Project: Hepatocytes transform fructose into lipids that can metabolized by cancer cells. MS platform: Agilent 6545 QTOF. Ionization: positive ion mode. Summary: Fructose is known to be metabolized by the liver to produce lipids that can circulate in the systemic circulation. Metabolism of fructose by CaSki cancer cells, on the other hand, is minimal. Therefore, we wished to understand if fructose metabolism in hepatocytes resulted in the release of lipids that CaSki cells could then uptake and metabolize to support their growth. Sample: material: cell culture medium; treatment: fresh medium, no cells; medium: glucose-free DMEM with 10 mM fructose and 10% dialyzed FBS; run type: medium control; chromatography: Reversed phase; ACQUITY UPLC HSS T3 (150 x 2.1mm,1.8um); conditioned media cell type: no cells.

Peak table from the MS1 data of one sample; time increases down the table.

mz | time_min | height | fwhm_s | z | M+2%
788.5 | 24.30 | 2.7e2 | 5 | - | -
672.4 | 24.31 | 3.7e2 | 5 | - | -
836.6 | 24.33 | 2.8e2 | 7 | - | -
529.4 | 24.37 | 4.6e2 | 23 | - | -
482.4 | 24.43 | 3.9e2 | 13 | - | -
478.4 | 24.45 | 4.8e2 | 48 | - | -
864.5 | 24.45 | 3.3e2 | 7 | - | -
1268.1 | 24.48 | 4.3e2 | 3 | 1 | -
1294.1 | 24.48 | 4.0e2 | 3 | 1 | -
766.5 | 24.48 | 2.9e2 | 6 | - | -
663.5 | 24.49 | 3.1e2 | 5 | - | -
678.5 | 24.50 | 2.5e2 | 3 | - | -
529.4 | 24.51 | 5.4e2 | 5 | - | -
792.6 | 24.53 | 3.4e2 | 16 | - | -
705.5 | 24.53 | 2.7e2 | 5 | - | -
880.7 | 24.57 | 3.0e2 | 4 | - | -
952.6 | 24.58 | 3.2e2 | 7 | - | -
744.5 | 24.58 | 3.2e2 | 8 | - | -
820.5 | 24.58 | 2.7e2 | 5 | - | -
788.5 | 24.58 | 2.9e2 | 3 | - | -
526.4 | 24.62 | 3.3e2 | 13 | - | -
864.5 | 24.66 | 2.7e2 | 10 | - | -
590.4 | 24.66 | 2.5e2 | 8 | - | -
371.2 | 24.67 | 3.0e2 | 2 | - | -
744.5 | 24.67 | 3.0e2 | 5 | - | -
836.6 | 24.68 | 3.1e2 | 6 | - | -
529.4 | 24.69 | 5.6e2 | 10 | - | -
700.4 | 24.69 | 2.7e2 | 5 | - | -
284.3 | 24.72 | 5.9e2 | 48 | - | -
820.5 | 24.72 | 2.9e2 | 4 | - | -
239.2 | 24.73 | 4.7e2 | 32 | - | -
849.5 | 24.73 | 3.2e2 | 7 | - | -
722.5 | 24.74 | 3.2e2 | 3 | - | -
473.4 | 24.75 | 3.1e2 | 7 | - | -
239.2 | 24.78 | 4.3e2 | 2 | - | -
673.6 | 24.79 | 5.9e2 | 5 | - | -
478.4 | 24.82 | 4.7e2 | 122 | - | -
792.6 | 24.82 | 3.6e2 | 13 | - | -
161.1 | 24.83 | 6.0e2 | 6 | - | -
1272.2 | 24.85 | 3.5e2 | 3 | 1 | -
239.2 | 24.89 | 5.6e2 | 6 | - | -
761.5 | 24.89 | 2.8e2 | 4 | - | -
952.6 | 24.91 | 2.8e2 | 3 | - | -
908.6 | 24.92 | 3.5e2 | 4 | - | -
864.5 | 24.97 | 3.1e2 | 3 | - | -
656.4 | 24.97 | 2.5e2 | 6 | - | -
700.4 | 24.99 | 3.8e2 | 2 | - | -
722.5 | 24.99 | 3.7e2 | 13 | - | -
761.5 | 24.99 | 2.7e2 | 4 | - | -
952.6 | 25.01 | 2.9e2 | 5 | - | -
672.4 | 25.02 | 5.2e2 | 39 | - | -
908.6 | 25.02 | 3.2e2 | 3 | - | -
678.5 | 25.02 | 3.2e2 | 12 | - | -
226.2 | 25.03 | 3.2e2 | 4 | - | -
257.2 | 25.03 | 2.7e2 | 7 | - | -
663.5 | 25.03 | 2.4e2 | 5 | - | -
488.4 | 25.05 | 4.1e2 | 24 | - | -
862.9 | 25.06 | 5.8e2 | 5 | 1 | -
766.5 | 25.07 | 2.7e2 | 3 | - | -
628.4 | 25.08 | 2.8e2 | 4 | - | -
980.6 | 25.09 | 3.7e2 | 6 | - | -
239.2 | 25.12 | 6.2e2 | 15 | - | -
526.4 | 25.12 | 3.9e2 | 4 | - | -
530.4 | 25.12 | 3.4e2 | 5 | - | -
744.5 | 25.12 | 3.4e2 | 20 | - | -
482.4 | 25.15 | 3.6e2 | 12 | - | -
836.6 | 25.16 | 3.4e2 | 24 | - | -
722.5 | 25.16 | 3.7e2 | 5 | - | -
908.6 | 25.16 | 2.9e2 | 8 | - | -
864.5 | 25.21 | 2.8e2 | 3 | - | -
805.5 | 25.21 | 3.6e2 | 6 | - | -
440.4 | 25.26 | 5.7e2 | 173 | - | -
678.5 | 25.26 | 3.7e2 | 6 | - | -
722.5 | 25.27 | 3.1e2 | 4 | - | -
766.5 | 25.29 | 2.7e2 | 4 | - | -
672.4 | 25.30 | 3.6e2 | 25 | - | -
700.4 | 25.30 | 3.2e2 | 2 | - | -
952.6 | 25.31 | 2.5e2 | 3 | - | -
1024.6 | 25.35 | 3.2e2 | 5 | - | -
788.5 | 25.37 | 3.4e2 | 33 | - | -
700.4 | 25.39 | 2.6e2 | 4 | - | -
239.2 | 25.40 | 5.6e2 | 17 | - | -
832.5 | 25.40 | 2.6e2 | 4 | - | -
530.4 | 25.41 | 3.5e2 | 4 | - | -
952.6 | 25.41 | 3.3e2 | 3 | - | -
864.5 | 25.41 | 2.7e2 | 8 | - | -
678.5 | 25.41 | 3.1e2 | 4 | - | -
257.2 | 25.42 | 2.9e2 | 8 | - | -
980.6 | 25.44 | 3.2e2 | 5 | - | -
438.4 | 25.45 | 3.6e2 | 4 | - | -
980.6 | 25.52 | 3.3e2 | 4 | - | -
761.5 | 25.52 | 2.8e2 | 7 | - | -
488.4 | 25.54 | 5.4e2 | 15 | - | -
744.5 | 25.54 | 3.9e2 | 4 | - | -
836.6 | 25.56 | 3.2e2 | 10 | - | -
678.5 | 25.60 | 3.4e2 | 4 | - | -
672.4 | 25.65 | 3.9e2 | 12 | - | -
526.4 | 25.65 | 3.2e2 | 5 | - | -
744.5 | 25.66 | 3.1e2 | 5 | - | -
239.2 | 25.67 | 5.2e2 | 14 | - | -
